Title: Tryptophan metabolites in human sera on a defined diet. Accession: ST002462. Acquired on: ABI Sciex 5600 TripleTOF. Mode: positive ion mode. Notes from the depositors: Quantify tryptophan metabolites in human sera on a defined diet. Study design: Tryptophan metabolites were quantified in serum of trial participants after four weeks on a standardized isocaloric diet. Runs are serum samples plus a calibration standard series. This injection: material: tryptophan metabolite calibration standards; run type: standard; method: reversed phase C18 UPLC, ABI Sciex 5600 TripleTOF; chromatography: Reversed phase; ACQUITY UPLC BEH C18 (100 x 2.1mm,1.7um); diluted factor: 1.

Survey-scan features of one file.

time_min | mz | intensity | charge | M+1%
6.25 | 98.068 | 6.8e1 | - | -
6.25 | 201.912 | 5.7e1 | - | -
6.25 | 88.119 | 4.3e1 | - | -
6.29 | 153.107 | 2.0e2 | - | -
6.29 | 146.947 | 1.4e2 | - | -
6.29 | 207.125 | 9.6e1 | - | -
6.29 | 154.106 | 9.2e1 | - | -
6.29 | 74.065 | 8.4e1 | - | -
6.29 | 56.015 | 5.1e1 | - | -
6.29 | 52.008 | 3.4e1 | - | -
6.33 | 90.515 | 2.2e2 | - | -
6.33 | 138.992 | 2.2e2 | - | -
6.33 | 195.140 | 2.1e2 | - | -
6.33 | 111.972 | 2.1e2 | - | -
6.33 | 172.115 | 2.0e2 | - | -
6.33 | 116.984 | 1.9e2 | - | -
6.33 | 104.017 | 1.9e2 | - | -
6.33 | 225.284 | 1.8e2 | - | -
6.33 | 167.125 | 1.8e2 | - | -
6.33 | 148.947 | 1.7e2 | - | -
6.33 | 271.295 | 1.7e2 | - | -
6.33 | 223.933 | 1.7e2 | - | -
6.33 | 216.052 | 1.7e2 | - | -
6.33 | 212.904 | 1.7e2 | - | -
6.33 | 241.913 | 1.6e2 | - | -
6.33 | 127.052 | 1.6e2 | - | -
6.33 | 392.338 | 1.6e2 | - | -
6.33 | 110.019 | 1.6e2 | - | -
6.33 | 131.964 | 1.6e2 | - | -
6.33 | 99.957 | 1.6e2 | - | -
6.33 | 138.001 | 1.6e2 | - | -
6.33 | 172.011 | 1.6e2 | - | -
6.33 | 135.092 | 1.5e2 | - | -
6.33 | 125.107 | 1.5e2 | - | -
6.33 | 111.090 | 1.5e2 | - | -
6.33 | 121.039 | 1.5e2 | - | -
6.33 | 137.977 | 1.4e2 | - | -
6.33 | 135.056 | 1.4e2 | - | -
6.33 | 94.073 | 1.4e2 | - | -
6.33 | 113.117 | 1.4e2 | - | -
6.33 | 253.937 | 1.4e2 | - | -
6.33 | 139.057 | 1.3e2 | - | -
6.33 | 151.938 | 1.2e2 | - | -
6.33 | 119.968 | 1.2e2 | - | -
6.33 | 95.093 | 1.2e2 | - | -
6.33 | 221.177 | 1.1e2 | - | -
6.33 | 101.069 | 1.0e2 | - | -
6.33 | 139.975 | 1.0e2 | - | -
6.33 | 138.068 | 1.0e2 | - | -
6.33 | 135.130 | 8.8e1 | - | -
6.33 | 246.893 | 7.9e1 | - | -
6.33 | 143.003 | 7.4e1 | - | -
6.33 | 93.077 | 7.3e1 | - | -
6.33 | 221.945 | 7.0e1 | - | -
6.37 | 240.121 | 1.0e2 | - | -
6.37 | 87.051 | 6.7e1 | - | -
6.37 | 119.098 | 6.3e1 | - | -
6.40 | 123.093 | 1.2e2 | - | -
6.40 | 183.125 | 8.8e1 | - | -
6.44 | 132.058 | 1.2e2 | - | -
6.44 | 327.120 | 8.6e1 | - | -
6.44 | 219.128 | 7.4e1 | - | -
6.48 | 251.158 | 1.6e2 | - | -
6.48 | 165.109 | 1.1e2 | - | -
6.48 | 123.109 | 9.8e1 | - | -
6.48 | 213.911 | 6.1e1 | - | -
6.52 | 191.956 | 1.3e2 | - | -
6.52 | 109.076 | 9.2e1 | - | -
6.52 | 143.949 | 8.3e1 | - | -
6.52 | 383.343 | 8.0e1 | - | -
6.52 | 148.054 | 7.3e1 | - | -
6.52 | 139.052 | 7.2e1 | - | -
6.56 | 171.016 | 2.2e2 | - | -
6.56 | 217.884 | 1.8e2 | - | -
6.56 | 253.210 | 1.5e2 | - | -
6.56 | 229.244 | 1.1e2 | - | -
6.56 | 393.343 | 9.9e1 | - | -
6.56 | 163.957 | 7.3e1 | - | -
6.56 | 112.087 | 7.3e1 | - | -
6.63 | 134.078 | 1.7e2 | - | -
6.63 | 185.136 | 1.5e2 | - | -
6.63 | 221.179 | 1.5e2 | - | -
6.63 | 186.005 | 1.4e2 | - | -
6.63 | 169.103 | 1.1e2 | - | -
6.63 | 136.125 | 8.7e1 | - | -
6.63 | 211.131 | 7.3e1 | - | -
6.63 | 168.120 | 5.7e1 | - | -
6.67 | 127.050 | 7.7e1 | - | -
6.71 | 223.195 | 2.2e2 | - | -
6.71 | 212.905 | 1.7e2 | - | -
6.71 | 290.893 | 1.6e2 | - | -
6.71 | 158.018 | 1.5e2 | - | -
6.71 | 213.133 | 1.3e2 | - | -
6.71 | 101.068 | 1.2e2 | - | -
6.71 | 246.889 | 1.1e2 | - | -
6.71 | 114.066 | 1.1e2 | - | -
6.71 | 128.080 | 1.0e2 | - | -
6.71 | 355.117 | 1.0e2 | - | -
6.71 | 142.102 | 9.4e1 | - | -
6.71 | 113.070 | 9.3e1 | - | -
6.71 | 170.135 | 9.0e1 | - | -
6.71 | 108.971 | 8.4e1 | - | -
6.71 | 156.117 | 7.6e1 | - | -
6.71 | 175.058 | 6.8e1 | - | -
6.71 | 111.090 | 6.0e1 | - | -
6.75 | 117.708 | 1.5e2 | - | -
6.75 | 146.945 | 9.5e1 | - | -
6.75 | 152.086 | 8.6e1 | - | -
6.75 | 367.344 | 8.1e1 | - | -
6.79 | 170.113 | 8.7e1 | - | -
6.83 | 251.216 | 2.1e2 | - | -
6.83 | 245.915 | 1.8e2 | - | -
6.83 | 218.953 | 1.7e2 | - | -
6.83 | 243.913 | 1.5e2 | - | -
6.83 | 341.136 | 1.5e2 | - | -
6.83 | 279.191 | 1.2e2 | - | -
6.83 | 157.100 | 1.2e2 | - | -
6.83 | 160.976 | 1.2e2 | - | -
6.83 | 258.126 | 1.2e2 | - | -
6.83 | 181.118 | 1.2e2 | - | -
6.83 | 199.123 | 8.4e1 | - | -
6.83 | 247.922 | 8.0e1 | - | -
6.83 | 93.077 | 7.8e1 | - | -
6.83 | 166.105 | 7.3e1 | - | -
6.83 | 209.138 | 7.2e1 | - | -
6.83 | 116.935 | 7.1e1 | - | -
6.83 | 132.015 | 6.9e1 | - | -
6.83 | 108.054 | 6.8e1 | - | -
6.83 | 155.985 | 6.4e1 | - | -
6.83 | 133.115 | 6.4e1 | - | -
6.83 | 211.117 | 6.2e1 | - | -
6.83 | 96.669 | 5.0e1 | - | -
6.86 | 203.076 | 1.9e2 | - | -
6.86 | 155.098 | 1.6e2 | - | -
6.86 | 234.120 | 1.5e2 | - | -
6.86 | 181.951 | 1.3e2 | - | -
6.86 | 215.995 | 1.1e2 | - | -
6.86 | 187.978 | 8.6e1 | - | -
6.86 | 202.132 | 6.6e1 | - | -
6.86 | 174.098 | 5.4e1 | - | -
6.90 | 121.076 | 7.1e1 | - | -
6.94 | 279.153 | 1.4e2 | - | -
6.98 | 125.111 | 9.0e1 | - | -
6.98 | 161.113 | 5.0e1 | - | -
6.98 | 137.146 | 4.0e1 | - | -
7.06 | 241.097 | 1.3e2 | - | -
7.06 | 129.964 | 5.2e1 | - | -
7.09 | 141.081 | 1.1e2 | - | -
7.09 | 113.117 | 8.9e1 | - | -
7.09 | 151.091 | 8.9e1 | - | -
7.09 | 314.190 | 6.8e1 | - | -
7.09 | 148.111 | 4.6e1 | - | -
7.13 | 135.959 | 2.2e2 | - | -
7.13 | 145.968 | 2.0e2 | - | -
7.13 | 107.960 | 1.9e2 | - | -
7.13 | 205.110 | 1.8e2 | - | -
7.13 | 217.886 | 1.7e2 | - | -
7.13 | 85.947 | 1.5e2 | - | -
7.13 | 133.942 | 1.4e2 | - | -
7.13 | 132.976 | 1.3e2 | - | -
7.13 | 85.001 | 1.1e2 | - | -
7.13 | 129.984 | 1.0e2 | - | -
7.13 | 196.909 | 9.9e1 | - | -
7.13 | 135.940 | 8.5e1 | - | -
7.13 | 83.055 | 7.3e1 | - | -
7.13 | 74.065 | 6.9e1 | - | -
7.13 | 154.103 | 6.8e1 | - | -
7.13 | 158.133 | 6.1e1 | - | -
7.13 | 56.014 | 5.5e1 | - | -
7.13 | 144.010 | 4.5e1 | - | -
7.17 | 122.975 | 2.3e2 | - | -
7.17 | 358.244 | 2.3e2 | - | -
7.17 | 101.949 | 2.3e2 | - | -
7.17 | 372.148 | 2.3e2 | - | -
7.17 | 187.081 | 2.2e2 | - | -
7.17 | 235.019 | 2.1e2 | - | -
7.17 | 314.185 | 2.1e2 | - | -
7.17 | 201.030 | 2.0e2 | - | -
7.17 | 110.069 | 1.7e2 | - | -
7.17 | 118.948 | 1.7e2 | - | -
7.17 | 279.192 | 1.6e2 | - | -
7.17 | 182.982 | 1.6e2 | - | -
7.17 | 115.950 | 1.6e2 | - | -
7.17 | 131.131 | 1.4e2 | - | -
7.17 | 213.944 | 1.4e2 | - | -
7.17 | 115.097 | 1.3e2 | - | -
7.17 | 261.160 | 1.3e2 | - | -
7.17 | 131.942 | 1.2e2 | - | -
7.17 | 393.348 | 1.2e2 | - | -
7.17 | 79.005 | 1.1e2 | - | -
7.17 | 311.185 | 1.1e2 | - | -
7.17 | 107.095 | 1.1e2 | - | -
7.17 | 119.968 | 1.1e2 | - | -
7.17 | 146.945 | 1.1e2 | - | -
7.17 | 242.283 | 1.1e2 | - | -
7.17 | 81.943 | 1.1e2 | - | -
7.17 | 135.093 | 1.0e2 | - | -
7.17 | 200.096 | 9.6e1 | - | -
7.17 | 131.999 | 9.5e1 | - | -
7.17 | 140.975 | 9.5e1 | - | -
7.17 | 108.971 | 9.1e1 | - | -
7.17 | 163.090 | 8.7e1 | - | -
7.17 | 72.085 | 7.9e1 | - | -
7.17 | 155.122 | 7.3e1 | - | -
7.17 | 113.070 | 7.2e1 | - | -
7.17 | 144.998 | 7.0e1 | - | -
7.17 | 97.109 | 6.8e1 | - | -
7.17 | 193.986 | 5.4e1 | - | -
7.21 | 188.113 | 5.6e1 | - | -
7.29 | 164.088 | 2.2e2 | - | -
7.29 | 139.052 | 6.0e1 | - | -
7.32 | 215.150 | 2.3e2 | - | -
7.32 | 355.113 | 1.6e2 | - | -
7.32 | 221.142 | 1.3e2 | - | -
7.32 | 218.892 | 1.3e2 | - | -
7.32 | 123.127 | 1.1e2 | - | -
7.32 | 200.093 | 9.1e1 | - | -
7.32 | 176.989 | 7.4e1 | - | -
7.32 | 137.977 | 5.1e1 | - | -
7.36 | 413.318 | 1.4e2 | - | -
7.40 | 171.118 | 1.7e2 | - | -
7.40 | 197.102 | 1.1e2 | - | -
7.40 | 148.989 | 7.8e1 | - | -
7.40 | 251.212 | 5.5e1 | - | -
7.44 | 188.077 | 8.9e1 | - | -
7.44 | 221.178 | 8.4e1 | - | -
7.44 | 152.080 | 6.1e1 | - | -
7.55 | 116.987 | 7.3e1 | - | -
7.59 | 145.066 | 1.3e2 | - | -
7.59 | 251.157 | 8.9e1 | - | -
7.59 | 109.075 | 6.4e1 | - | -
7.63 | 383.345 | 2.2e2 | - | -
7.63 | 270.313 | 2.0e2 | - | -
7.63 | 163.092 | 1.8e2 | - | -
7.63 | 129.984 | 1.8e2 | - | -
7.63 | 151.937 | 1.8e2 | - | -
7.63 | 243.912 | 1.8e2 | - | -
7.63 | 196.935 | 1.8e2 | - | -
7.63 | 217.884 | 1.8e2 | - | -
7.63 | 116.080 | 1.7e2 | - | -
7.63 | 118.948 | 1.7e2 | - | -
7.63 | 293.892 | 1.6e2 | - | -
7.63 | 245.883 | 1.6e2 | - | -
7.63 | 131.130 | 1.5e2 | - | -
7.63 | 196.908 | 1.4e2 | - | -
7.63 | 103.964 | 1.4e2 | - | -
7.63 | 132.017 | 1.4e2 | - | -
7.63 | 140.985 | 1.4e2 | - | -
7.63 | 113.117 | 1.4e2 | - | -
7.63 | 125.106 | 1.3e2 | - | -
7.63 | 131.963 | 1.3e2 | - | -
7.63 | 141.105 | 1.3e2 | - | -
7.63 | 181.951 | 1.3e2 | - | -
7.63 | 181.108 | 1.3e2 | - | -
7.63 | 105.963 | 1.2e2 | - | -
7.63 | 84.953 | 1.2e2 | - | -
7.63 | 102.021 | 1.2e2 | - | -
7.63 | 179.091 | 1.1e2 | - | -
7.63 | 221.174 | 1.1e2 | - | -
7.63 | 123.092 | 1.0e2 | - | -
7.63 | 158.098 | 1.0e2 | - | -
7.63 | 158.018 | 1.0e2 | - | -
7.63 | 170.135 | 9.9e1 | - | -
7.63 | 218.952 | 9.8e1 | - | -
7.63 | 199.191 | 9.6e1 | - | -
7.63 | 86.103 | 9.4e1 | - | -
7.63 | 118.974 | 9.2e1 | - | -
7.63 | 144.976 | 9.2e1 | - | -
7.63 | 163.957 | 8.7e1 | - | -
7.63 | 93.078 | 8.2e1 | - | -
7.63 | 218.049 | 7.5e1 | - | -
7.63 | 214.921 | 7.5e1 | - | -
7.63 | 169.140 | 7.4e1 | - | -
7.63 | 148.946 | 7.2e1 | - | -
7.63 | 156.120 | 6.9e1 | - | -
7.63 | 177.074 | 6.4e1 | - | -
7.63 | 111.054 | 6.2e1 | - | -
7.67 | 275.922 | 1.5e2 | - | -
7.67 | 212.905 | 1.2e2 | - | -
7.67 | 253.210 | 1.1e2 | - | -
7.67 | 129.981 | 1.0e2 | - | -
7.67 | 245.917 | 1.0e2 | - | -
7.67 | 111.973 | 9.4e1 | - | -
7.67 | 255.150 | 8.8e1 | - | -
7.67 | 193.937 | 7.8e1 | - | -
7.67 | 72.086 | 4.4e1 | - | -
7.71 | 122.975 | 2.0e2 | - | -
7.71 | 172.009 | 1.9e2 | - | -
7.71 | 121.039 | 7.8e1 | - | -
7.71 | 133.080 | 7.2e1 | - | -
7.74 | 53.942 | 5.4e1 | - | -
7.78 | 183.098 | 2.3e2 | - | -
7.82 | 97.962 | 2.1e2 | - | -
7.82 | 128.982 | 2.0e2 | - | -
7.82 | 205.084 | 1.6e2 | - | -
7.82 | 98.992 | 1.2e2 | - | -
7.82 | 197.932 | 8.8e1 | - | -
7.82 | 221.179 | 8.6e1 | - | -
7.82 | 141.997 | 7.2e1 | - | -
7.82 | 88.119 | 4.7e1 | - | -
7.82 | 175.056 | 4.6e1 | - | -
7.82 | 91.020 | 4.6e1 | - | -
7.82 | 70.070 | 4.5e1 | - | -
7.86 | 186.241 | 2.2e2 | - | -
7.86 | 193.143 | 2.2e2 | - | -
7.86 | 129.081 | 2.2e2 | - | -
7.86 | 184.906 | 2.2e2 | - | -
7.86 | 142.101 | 2.1e2 | - | -
7.86 | 90.955 | 2.0e2 | - | -
7.86 | 132.078 | 1.9e2 | - | -
7.86 | 239.267 | 1.8e2 | - | -
7.86 | 147.129 | 1.7e2 | - | -
7.86 | 201.910 | 1.6e2 | - | -
7.86 | 234.890 | 1.6e2 | - | -
7.86 | 125.997 | 1.6e2 | - | -
7.86 | 234.119 | 1.5e2 | - | -
7.86 | 155.123 | 1.4e2 | - | -
7.86 | 191.125 | 1.3e2 | - | -
7.86 | 104.017 | 1.3e2 | - | -
7.86 | 155.987 | 1.3e2 | - | -
7.86 | 110.018 | 1.3e2 | - | -
7.86 | 81.075 | 1.3e2 | - | -
7.86 | 113.044 | 1.1e2 | - | -
7.86 | 185.946 | 1.1e2 | - | -
7.86 | 206.067 | 1.1e2 | - | -
7.86 | 162.014 | 1.1e2 | - | -
7.86 | 180.086 | 1.0e2 | - | -
7.86 | 127.088 | 9.7e1 | - | -
7.86 | 157.114 | 9.6e1 | - | -
7.86 | 100.121 | 9.1e1 | - | -
7.86 | 144.997 | 8.7e1 | - | -
7.86 | 185.003 | 7.8e1 | - | -
7.86 | 102.021 | 7.8e1 | - | -
7.86 | 130.098 | 7.7e1 | - | -
7.86 | 161.113 | 7.3e1 | - | -
7.86 | 153.071 | 7.1e1 | - | -
7.86 | 139.089 | 6.6e1 | - | -
7.86 | 225.284 | 6.5e1 | - | -
7.86 | 96.668 | 6.2e1 | - | -
7.86 | 249.139 | 6.1e1 | - | -
7.86 | 121.076 | 5.3e1 | - | -
7.90 | 155.096 | 1.9e2 | - | -
7.90 | 140.976 | 6.2e1 | - | -
7.90 | 235.233 | 5.0e1 | - | -
7.90 | 52.008 | 4.8e1 | - | -
7.94 | 125.107 | 1.8e2 | - | -
7.94 | 215.914 | 1.5e2 | - | -
7.94 | 139.054 | 1.4e2 | - | -
7.94 | 381.327 | 1.4e2 | - | -
7.94 | 169.111 | 1.3e2 | - | -
7.94 | 229.243 | 1.1e2 | - | -
7.94 | 160.978 | 1.0e2 | - | -
7.94 | 116.937 | 9.2e1 | - | -
7.94 | 225.936 | 7.3e1 | - | -
7.94 | 138.069 | 6.4e1 | - | -
8.05 | 149.074 | 1.6e2 | - | -
8.05 | 171.166 | 1.4e2 | - | -
8.05 | 163.958 | 7.5e1 | - | -
8.05 | 247.921 | 6.9e1 | - | -
8.09 | 172.114 | 9.3e1 | - | -
8.13 | 70.996 | 1.8e2 | - | -
8.13 | 68.998 | 1.1e2 | - | -
8.13 | 237.138 | 9.8e1 | - | -
8.13 | 99.052 | 8.2e1 | - | -
8.13 | 185.005 | 7.9e1 | - | -
8.13 | 122.092 | 6.1e1 | - | -
8.13 | 95.961 | 3.1e1 | - | -
8.17 | 195.124 | 1.2e2 | - | -
8.17 | 96.052 | 1.1e2 | - | -
8.17 | 183.122 | 9.1e1 | - | -
8.20 | 209.142 | 6.8e1 | - | -
8.20 | 207.124 | 5.1e1 | - | -
8.24 | 130.098 | 8.7e1 | - | -
8.28 | 146.075 | 2.2e2 | - | -
8.28 | 135.940 | 6.3e1 | - | -
8.28 | 109.076 | 6.0e1 | - | -
8.32 | 125.976 | 1.5e2 | - | -
8.32 | 167.122 | 1.5e2 | - | -
8.32 | 178.142 | 1.2e2 | - | -
8.32 | 141.082 | 1.2e2 | - | -
8.32 | 215.997 | 1.2e2 | - | -
8.32 | 154.102 | 7.1e1 | - | -
8.36 | 144.997 | 7.9e1 | - | -
8.36 | 98.068 | 7.8e1 | - | -
8.36 | 82.020 | 7.8e1 | - | -
8.36 | 295.188 | 7.6e1 | - | -
8.36 | 267.153 | 6.7e1 | - | -
8.36 | 145.048 | 5.4e1 | - | -
8.43 | 56.053 | 2.1e2 | - | -
8.43 | 56.968 | 2.0e2 | - | -
8.43 | 353.360 | 1.8e2 | - | -
8.43 | 261.162 | 1.6e2 | - | -
8.43 | 234.118 | 1.5e2 | - | -
8.43 | 171.118 | 1.3e2 | - | -
8.43 | 85.001 | 1.2e2 | - | -
8.43 | 223.931 | 1.2e2 | - | -
8.43 | 100.084 | 1.2e2 | - | -
8.43 | 219.922 | 1.0e2 | - | -
8.43 | 151.127 | 1.0e2 | - | -
8.43 | 218.952 | 9.8e1 | - | -
